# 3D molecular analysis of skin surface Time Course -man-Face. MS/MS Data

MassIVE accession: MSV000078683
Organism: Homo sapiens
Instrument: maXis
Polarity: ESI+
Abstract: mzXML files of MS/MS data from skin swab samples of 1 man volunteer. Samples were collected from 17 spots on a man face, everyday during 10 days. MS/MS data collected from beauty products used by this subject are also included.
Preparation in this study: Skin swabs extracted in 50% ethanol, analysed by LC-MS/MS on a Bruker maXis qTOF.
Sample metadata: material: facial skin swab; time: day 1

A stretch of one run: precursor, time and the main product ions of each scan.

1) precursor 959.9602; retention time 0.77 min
#m/z  Relative
131.0673  18
257.1407  13
417.2502  13
505.2675  11
601.9556  14
612.2733  13
647.3176  17
652.2844  14
661.3432  10
677.8282  21
696.7051  16
715.7240  11
757.3922  11
761.1487  11
767.1622  12
782.7863  13
790.0084  12
792.7910  18
810.7852  14
813.4338  18
827.4347  14
830.9134  10
858.3994  14
933.5350  11
949.0446  11
957.9688  38
958.0641  12
959.9702  100

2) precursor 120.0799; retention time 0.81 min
#m/z  Relative
91.0571  28
103.0560  25
105.0732  16
120.0789  100

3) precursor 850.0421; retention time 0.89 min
#m/z  Relative
141.9525  40
175.9886  40
234.9620  28
236.9645  26
300.8385  29
350.9700  27
431.9644  38
452.9368  29
461.9825  26
464.8874  32
472.9596  29
502.1630  29
543.8889  32
543.9631  56
563.9657  36
655.9800  30
675.9486  28
675.9849  51
714.5106  34
720.5295  29
723.3316  29
724.0223  25
797.5502  26
807.6204  33
808.0013  100
809.0089  29
809.9676  30
850.0475  78

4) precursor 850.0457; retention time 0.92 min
#m/z  Relative
154.9967  35
171.9931  27
237.9583  21
261.0653  21
307.2309  29
348.9670  21
355.0348  27
413.2677  22
523.9496  26
543.9774  35
564.9625  24
574.8212  22
584.7892  24
602.9915  26
609.8973  22
623.8716  24
651.0400  33
674.0358  35
675.9742  22
676.0266  25
700.9407  32
737.9539  32
749.5421  22
807.9939  100
809.0156  23
810.0225  28
813.2469  22
850.0532  72

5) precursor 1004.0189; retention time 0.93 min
#m/z  Relative
78.8867  4
155.9944  7
267.0744  27
269.9933  23
420.8602  18
511.7439  24
518.0485  23
565.7906  19
615.0692  15
657.1329  16
657.9698  18
795.0570  16
812.3504  14
856.1912  17
873.8748  4
889.8976  29
889.9392  9
921.9979  36
944.0020  100
944.9355  20
944.9814  22
945.9880  20
948.2360  9

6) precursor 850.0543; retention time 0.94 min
#m/z  Relative
122.0126  28
128.0319  21
227.9196  29
231.9091  24
237.1515  28
258.9664  28
267.1198  21
319.9143  23
425.0719  23
431.9439  23
451.9590  26
469.9735  27
471.9604  26
523.9357  26
544.9478  25
584.9615  20
592.0307  25
613.0370  30
655.9819  29
675.9663  25
694.4062  40
695.9857  20
703.9789  23
720.6953  20
778.7490  24
807.9955  100
808.0590  28
850.0460  97

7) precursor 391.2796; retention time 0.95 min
#m/z  Relative
139.0298  37
149.0171  100
211.0597  6
260.1560  57
265.1393  44
275.3369  13
301.1148  46
307.2244  33
329.1862  48
352.1941  71
359.2661  32
374.1175  22
376.0448  28
389.2893  22

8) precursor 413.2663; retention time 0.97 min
#m/z  Relative
162.8008  13
257.0735  46
326.1451  83
341.2393  74
342.1812  72
347.8484  100
354.0075  80
356.1565  24
389.8860  63

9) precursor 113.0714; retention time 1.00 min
#m/z  Relative
96.8633  100
113.0696  92

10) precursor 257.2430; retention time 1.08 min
#m/z  Relative
89.9495  25
95.0833  28
109.0975  26
112.9920  21
122.0259  23
125.0965  23
139.1166  24
149.1325  31
158.0168  31
170.9219  21
185.1315  27
188.0213  22
198.0443  23
198.1507  20
200.9989  21
205.9986  25
207.0769  25
208.1380  32
213.9610  20
219.2009  45
229.2044  20
236.9248  26
237.2251  43
237.9491  26
239.0679  19
241.1403  20
255.0833  26
257.2468  100

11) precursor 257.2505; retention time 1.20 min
#m/z  Relative
128.1511  89
131.9779  67
134.9438  69
136.9255  73
143.9894  76
149.1407  51
154.9592  100
172.9311  53
189.1252  36
193.9176  75
197.9348  33
197.9824  78
202.1826  62
215.1997  76
219.0945  56
220.2183  80
224.0567  84
229.2221  80
233.0467  76
233.0741  24
240.2044  55
242.1454  27
247.9496  69
253.0842  73

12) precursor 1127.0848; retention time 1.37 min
#m/z  Relative
116.0654  22
158.9513  33
188.0728  22
189.0733  50
205.0964  100
207.0796  32
207.1054  16
207.9598  8
249.0573  23
495.8364  27
661.9829  13
726.8577  16
745.1343  8
767.9448  30
767.9890  10
847.6974  23
871.5809  19
879.5961  18
886.0596  19
898.7890  11
922.0049  50
922.0649  16
923.0238  35
926.9182  32
927.1909  27
989.1845  16
1025.0076  5
1053.9917  17

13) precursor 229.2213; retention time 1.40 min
#m/z  Relative
92.0435  81
100.9195  10
118.0853  100
156.0962  67
162.9355  94
175.1525  90
182.0545  67
190.9141  81
195.1058  83
226.1561  21
227.0789  87
229.2193  81

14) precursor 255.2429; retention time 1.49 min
#m/z  Relative
92.9623  72
111.1211  41
135.1012  98
141.1308  65
175.0603  93
175.1499  85
191.1892  83
194.2006  96
204.0151  37
205.1024  91
207.1111  65
214.7563  91
219.2070  91
237.2203  85
239.1539  100
253.1382  70

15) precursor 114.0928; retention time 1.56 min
#m/z  Relative
97.9946  18
111.0855  15
114.0911  100

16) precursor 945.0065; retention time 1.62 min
#m/z  Relative
193.8736  9
245.1094  11
302.8823  50
307.0635  32
422.8591  9
451.8491  79
455.1296  57
481.5862  66
566.7994  29
612.6431  66
673.6689  27
675.4213  88
692.4305  75
739.3386  55
816.5081  55
822.8444  63
858.9072  55
863.5740  55
914.4546  95
927.8766  66
939.3702  11
941.3232  21
941.5003  68
944.9979  100

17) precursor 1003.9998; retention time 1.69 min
#m/z  Relative
457.5551  4
503.8460  33
588.6168  21
618.1628  15
649.9485  24
663.4744  19
671.0214  14
690.2587  16
693.9553  25
703.6200  12
774.6556  23
803.6380  27
848.0864  14
896.9589  14
909.5379  9
916.3513  40
922.0414  23
943.9868  100
945.0002  30
952.9915  9

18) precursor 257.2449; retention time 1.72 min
#m/z  Relative
105.0733  36
109.0996  25
111.0834  29
113.0619  39
113.0936  26
139.1151  41
162.1643  25
165.1560  19
167.1416  17
181.1561  33
183.1762  30
195.1755  26
195.9131  23
196.1722  22
197.0597  30
200.0971  13
233.0229  29
237.2209  36
239.1357  26
240.0846  27
241.1898  21
257.2469  100

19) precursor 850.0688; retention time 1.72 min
#m/z  Relative
153.0036  42
164.9207  45
299.0601  35
299.9178  47
315.7949  54
317.9312  28
335.8969  26
366.1420  42
413.2718  33
442.0079  44
456.9019  40
460.9994  44
565.9138  27
584.0051  39
590.6129  46
590.6467  22
675.9756  100
676.9740  40
691.9332  24
693.9608  40
695.9833  42
729.6083  57
757.2284  47
774.1685  22
795.8936  44
808.0063  95
808.0632  47
809.0093  23

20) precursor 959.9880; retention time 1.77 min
#m/z  Relative
282.8446  65
423.7765  63
442.7532  67
473.8174  96
488.7891  80
558.7802  11
680.6506  98
717.0351  46
742.7739  43
744.0871  76
769.9603  63
785.7466  30
795.0349  72
801.1860  70
802.0031  72
805.2698  70
851.6319  59
852.0560  96
862.4985  41
957.9861  91
958.0693  100

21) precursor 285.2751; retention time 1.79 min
#m/z  Relative
109.1038  27
141.1617  33
163.1466  30
164.1549  46
164.9821  22
219.2128  28
242.9890  24
243.2277  100
244.2285  13
247.2548  33
259.9475  27
265.1135  26
265.2108  16
274.9096  4
283.1761  33
285.2765  32

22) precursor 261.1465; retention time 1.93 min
#m/z  Relative
120.0748  17
132.1012  40
143.9909  12
162.0046  18
170.0695  22
196.1415  15
198.1031  22
199.0623  24
203.0385  11
213.0827  15
227.2831  7
235.0231  17
236.9860  24
243.1254  13
244.1142  14
246.0825  13
246.8105  10
249.1329  23
259.1153  16
261.1469  100

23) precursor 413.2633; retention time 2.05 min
#m/z  Relative
148.8736  27
228.1298  23
294.1787  20
302.0824  31
321.2182  34
327.1884  13
330.1543  26
341.2284  32
359.6847  6
372.2103  26
373.1631  34
375.2074  10
377.1916  23
386.1851  35
391.1722  11
395.1343  28
402.2237  26
411.3961  21
413.2661  100

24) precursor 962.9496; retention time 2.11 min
#m/z  Relative
183.1007  34
387.1756  21
439.1044  28
466.1241  18
512.9556  11
573.7765  19
694.1702  17
739.0083  16
764.4085  31
764.8488  22
767.9177  34
768.3590  33
778.1604  24
779.3600  52
840.2393  32
873.0157  11
910.7446  19
912.8601  31
915.8692  38
922.9540  12
923.0931  26
937.1935  14
940.3461  38
943.2718  20
959.0220  23
959.9802  100
960.9830  18
961.2174  13

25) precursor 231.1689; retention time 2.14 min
#m/z  Relative
100.0726  51
116.0706  100
117.0797  53
132.0924  44
133.1047  53
135.0527  66
154.9889  37
158.9589  48
162.0122  37
167.9505  37
175.0736  55
183.1142  40
185.1656  54
199.1044  55
205.1368  71
206.0300  29
212.9433  15
213.1263  27
214.1124  53
222.2227  71
224.9606  34
227.1120  46
228.9453  52
229.0688  53
229.1508  36
229.2171  52

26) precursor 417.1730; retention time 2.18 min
#m/z  Relative
120.0617  26
132.1015  31
135.8287  31
141.0505  31
158.9840  6
183.1168  40
205.1168  31
261.1102  21
269.0163  13
270.8376  4
290.1273  19
323.2119  36
369.0877  18
372.2489  15
381.1914  21
396.6512  35
402.2319  15
409.1711  33
410.2144  28
414.2553  15
415.2240  40
417.1778  100

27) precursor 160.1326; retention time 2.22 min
#m/z  Relative
97.9674  37
113.9587  36
141.0934  39
141.9558  100
143.9968  10
146.9614  36
158.0993  25
160.1290  29

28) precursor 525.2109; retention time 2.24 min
#m/z  Relative
102.0554  22
178.0594  20
222.0999  27
246.1044  18
321.9180  18
379.1697  17
383.1369  21
409.1591  23
430.2125  21
443.0000  34
452.1790  18
468.6882  23
478.6685  19
486.2230  18
496.9275  26
505.2094  18
514.2095  21
514.7151  18
518.2341  27
518.8414  32
519.2358  29
519.5397  20
520.2295  23
521.7422  27
522.2333  22
523.2162  21
523.2481  19
525.2097  100

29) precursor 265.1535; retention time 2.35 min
#m/z  Relative
88.9275  37
105.0569  35
116.0655  59
120.0790  100
130.0440  29
132.0993  26
150.1782  42
166.0912  41
167.0890  27
181.0704  32
203.0867  19
215.1388  28
231.1672  26
237.1607  6
243.0262  34
244.9381  21
245.1562  43
262.9822  16
263.1360  83
265.1501  32

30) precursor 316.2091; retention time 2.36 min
#m/z  Relative
88.9312  19
90.0062  18
102.0896  19
123.1140  22
146.0557  16
146.1182  22
157.0850  22
167.0155  13
173.1251  15
176.0863  24
186.1267  18
199.1438  18
199.1803  24
205.1283  11
216.1266  15
219.1155  23
260.1528  27
270.1111  4
279.1280  20
287.1046  7
289.0741  18
289.1012  26
295.9739  14
300.1831  24
305.1553  20
314.2123  14
316.2110  100

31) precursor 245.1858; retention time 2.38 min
#m/z  Relative
103.0349  28
110.0725  26
116.0697  38
120.0748  41
132.1015  41
136.0746  29
140.9394  28
141.9288  28
153.0896  30
157.1024  27
161.9691  29
167.0849  34
173.0622  28
177.9796  28
179.0912  26
187.1490  36
197.1232  55
198.1310  34
199.1746  34
202.1178  28
204.0407  34
223.0422  37
223.0928  40
227.1930  26
230.2239  36
241.2546  37
243.2309  33
245.1838  100

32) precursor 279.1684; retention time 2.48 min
#m/z  Relative
120.0835  68
120.1075  35
140.0501  57
141.9620  100
149.0170  80
151.0672  74
167.0283  68
223.0512  100
223.1285  80
259.1009  65
259.1585  98
263.0789  83
263.1241  33
273.0267  85
277.1132  52
277.1397  74
279.1664  85

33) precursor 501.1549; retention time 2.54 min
#m/z  Relative
99.0103  10
120.0748  10
129.0993  11
155.0802  13
163.0348  9
235.1300  9
286.1915  9
316.0672  9
323.1405  9
343.2133  9
368.1716  9
370.2243  10
371.1095  10
411.2068  11
427.2085  10
453.7380  9
454.7433  9
458.2216  9
483.0767  12
488.2787  10
489.6517  9
492.1476  11
496.2313  14
498.4950  9
498.7126  10
498.9706  14
499.5942  9
501.1561  100

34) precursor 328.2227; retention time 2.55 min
#m/z  Relative
105.0672  53
136.0677  44
169.1416  30
194.0150  47
197.0289  48
197.1262  36
199.1474  40
200.1451  48
205.0542  32
209.8471  39
211.1494  42
212.1860  29
213.1612  30
214.9987  42
215.1038  43
215.1417  46
230.1485  41
231.1732  42
243.1224  45
270.1176  34
281.1800  42
285.2865  36
286.2824  36
302.1692  48
314.1982  34
326.1675  41
326.2067  30
328.2266  100

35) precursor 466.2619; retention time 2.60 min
#m/z  Relative
185.1721  87
220.1447  61
263.1273  61
268.0737  49
275.0991  44
279.1012  80
311.0625  75
321.1042  87
329.0380  75
333.0648  72
354.1913  43
361.6768  66
370.1552  59
380.1002  69
385.2042  46
403.1664  66
405.0468  59
407.2609  39
413.2148  66
443.9512  71
463.2452  90
464.0680  100
464.2181  59
464.7328  82

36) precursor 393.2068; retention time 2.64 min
#m/z  Relative
120.0813  44
136.0677  33
146.0147  43
149.0294  38
151.0403  36
185.9964  37
186.0479  35
213.1524  26
227.1600  31
229.1592  27
233.1686  47
242.1272  43
258.1635  42
279.1778  48
295.1184  31
301.8613  32
308.2154  43
317.1862  62
325.0573  32
325.1829  45
330.1691  28
346.1697  35
350.1130  27
373.1980  43
375.2077  38
375.2617  23
391.1732  48
393.2036  100

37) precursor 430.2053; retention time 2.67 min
#m/z  Relative
147.0747  60
169.1337  77
176.0703  66
176.0941  63
184.1065  58
196.0856  71
203.1376  65
214.1181  65
219.1447  65
220.8658  58
225.1187  58
234.0993  72
243.1439  46
251.1756  75
286.1710  63
292.7093  43
300.1553  62
317.2214  95
326.1021  25
349.0931  54
356.1904  100
375.2113  83
394.2130  49
413.2430  74
416.2668  51
427.7594  26

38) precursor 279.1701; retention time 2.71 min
#m/z  Relative
103.0511  33
104.0596  23
119.9177  30
120.0528  11
120.0820  100
121.0843  10
124.1055  8
131.9710  16
137.9756  27
149.0776  6
151.0304  7
166.0876  31
171.1091  8
171.2159  14
187.0889  21
207.1282  27
217.1868  15
218.0911  28
219.1446  20
231.1124  22
233.1714  31
243.1127  20
243.9917  25
248.1628  35
260.1139  18
260.1942  21
263.1432  7

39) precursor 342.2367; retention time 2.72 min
#m/z  Relative
105.0282  37
133.0846  45
137.0607  40
143.1072  47
151.0573  55
155.0931  35
156.0861  44
159.0767  37
163.0803  41
179.2296  54
189.0678  34
211.0768  43
211.1467  53
213.1700  36
224.0806  39
229.1650  49
231.1245  38
245.1934  39
282.2018  31
283.1555  32
284.2886  40
307.1921  51
309.1627  33
311.0904  41
311.1501  49
340.0492  44
340.1446  61
342.2365  100

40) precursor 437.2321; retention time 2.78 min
#m/z  Relative
108.8959  16
110.9219  25
120.0792  27
157.0974  33
214.1181  19
229.0838  23
249.1579  31
261.1166  17
267.1523  25
272.1296  27
288.2049  26
306.3314  26
312.0392  24
321.0757  17
338.8980  20
341.1955  18
355.0721  29
359.7037  23
406.1772  26
409.7308  35
415.0780  18
419.8969  17
431.8776  20
434.7528  17
437.2376  100

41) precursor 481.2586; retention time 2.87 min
#m/z  Relative
135.0018  12
153.1019  18
164.9129  14
231.0793  16
238.1332  13
247.0231  12
255.1340  12
267.1653  14
280.1362  12
315.1724  12
347.2327  15
348.4056  13
352.1417  17
387.1559  12
391.1094  13
411.1702  18
411.2429  14
413.1461  19
416.9168  13
430.7160  18
436.2853  13
458.7540  15
471.2556  14
475.7597  20
478.4898  23
479.2215  14
479.7445  13
481.2627  100

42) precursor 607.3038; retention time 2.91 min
#m/z  Relative
156.9428  14
201.0976  15
261.1263  14
282.0951  22
284.1647  16
315.1442  16
340.0275  14
350.1837  19
384.1933  19
397.1111  16
402.7430  24
409.1469  13
476.1723  13
485.2135  17
499.5129  26
505.2675  22
510.2725  17
515.7496  15
534.5534  23
544.9059  24
547.7529  13
552.8746  14
579.6935  28
600.3014  26
603.9838  24
605.2177  100

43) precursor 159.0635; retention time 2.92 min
#m/z  Relative
95.0891  36
97.0574  41
107.0903  27
113.9651  46
115.0555  53
124.9941  38
157.0924  65
159.0637  100

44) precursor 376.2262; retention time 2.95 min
#m/z  Relative
115.0535  35
124.1123  20
124.9986  18
144.0732  36
170.1210  26
182.1566  38
183.1519  26
184.0526  28
215.1271  19
217.1385  100
221.1174  24
233.1656  25
243.1385  28
245.1397  54
246.1966  25
247.1233  24
263.0564  25
263.1356  24
273.0267  21
279.1711  18
303.8459  24
308.1735  22
320.6908  25
353.0200  22
356.2395  24
358.2144  23
369.1910  43
374.2368  19

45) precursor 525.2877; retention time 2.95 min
#m/z  Relative
82.9413  21
119.0585  20
127.0317  22
181.0505  22
202.1037  27
219.1001  30
220.0680  20
237.1116  18
238.0749  19
265.1555  28
277.1331  26
307.1136  48
307.1506  19
308.1087  32
310.1682  19
357.1755  18
390.1144  20
392.1060  20
419.2244  19
446.7613  19
463.0055  29
468.2665  28
480.9879  25
488.2785  36
509.4951  27
520.6654  22
522.4653  33
525.2821  100

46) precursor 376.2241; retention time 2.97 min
#m/z  Relative
114.0480  30
114.0991  44
139.1119  32
142.1780  32
157.0476  39
157.0826  41
160.1352  43
171.1172  31
188.0623  30
190.0655  38
209.1183  42
217.1374  77
218.1267  33
241.0631  33
243.1317  35
245.1313  34
245.1967  38
263.1501  87
265.1361  38
270.7919  37
311.2067  32
337.1820  40
341.0964  30
361.2381  34
367.7202  52
373.6596  31
374.2370  44
376.2217  100

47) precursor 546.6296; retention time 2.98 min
#m/z  Relative
79.9562  51
169.0433  42
220.0611  40
232.1729  42
241.0693  59
248.9036  55
255.1469  50
307.1158  100
308.1211  44
348.9819  40
389.0891  55
412.7095  36
429.2471  69
452.9286  36
459.4665  51
476.1248  40
516.2200  55
518.8823  52
519.0137  55
522.8840  57
525.6867  44
526.9743  65
527.3307  53
541.3022  50
543.5504  43
544.7511  42
545.0223  40
545.0665  49

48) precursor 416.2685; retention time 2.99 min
#m/z  Relative
116.0740  44
120.0726  49
164.9999  46
173.0622  49
202.0612  38
206.0586  54
213.0769  40
213.1593  57
233.1504  40
236.0830  51
241.0723  42
266.1254  42
277.1530  41
283.1223  72
288.1408  49
307.1088  97
313.2111  60
340.2625  42
343.2390  38
345.1776  53
348.1569  57
355.2222  53
391.0781  43
406.0570  38
408.6882  39
413.0653  43
413.2838  38
414.2554  100

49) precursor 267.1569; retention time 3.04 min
#m/z  Relative
118.0788  15
121.0822  17
141.1249  2
149.0558  19
163.1210  19
167.1466  19
169.0690  9
194.1237  24
195.1086  18
197.0902  11
197.1321  16
209.1872  16
214.1268  13
218.0560  16
218.7649  6
227.0849  13
231.1035  13
247.0793  13
249.1068  15
249.1704  11
253.1763  15
265.1432  36
267.1557  100

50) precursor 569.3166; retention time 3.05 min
#m/z  Relative
127.0877  17
143.0835  15
158.0393  16
175.0814  16
198.0050  15
200.1419  25
245.0500  21
249.9250  15
283.1255  16
294.1276  16
297.1424  20
318.1829  20
330.1906  20
332.1827  16
337.2439  16
343.0840  20
349.0820  15
358.2180  16
367.0753  18
371.0248  24
510.5871  20
537.3315  16
547.0822  23
566.2495  24
567.2161  19
567.2711  16
567.5385  15
569.3157  100

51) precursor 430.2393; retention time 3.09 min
#m/z  Relative
99.0432  11
120.0769  9
123.0480  12
149.0266  11
159.0692  10
169.0897  9
203.0411  8
213.1638  10
215.1385  8
216.1224  26
217.1369  10
225.0111  8
233.0715  10
258.1212  8
258.9949  9
267.1456  17
289.1177  10
298.1895  10
347.1360  10
351.2158  9
368.2084  8
375.1148  9
383.1520  10
385.1961  11
405.3951  13
412.8182  14
428.2581  8
430.2393  100
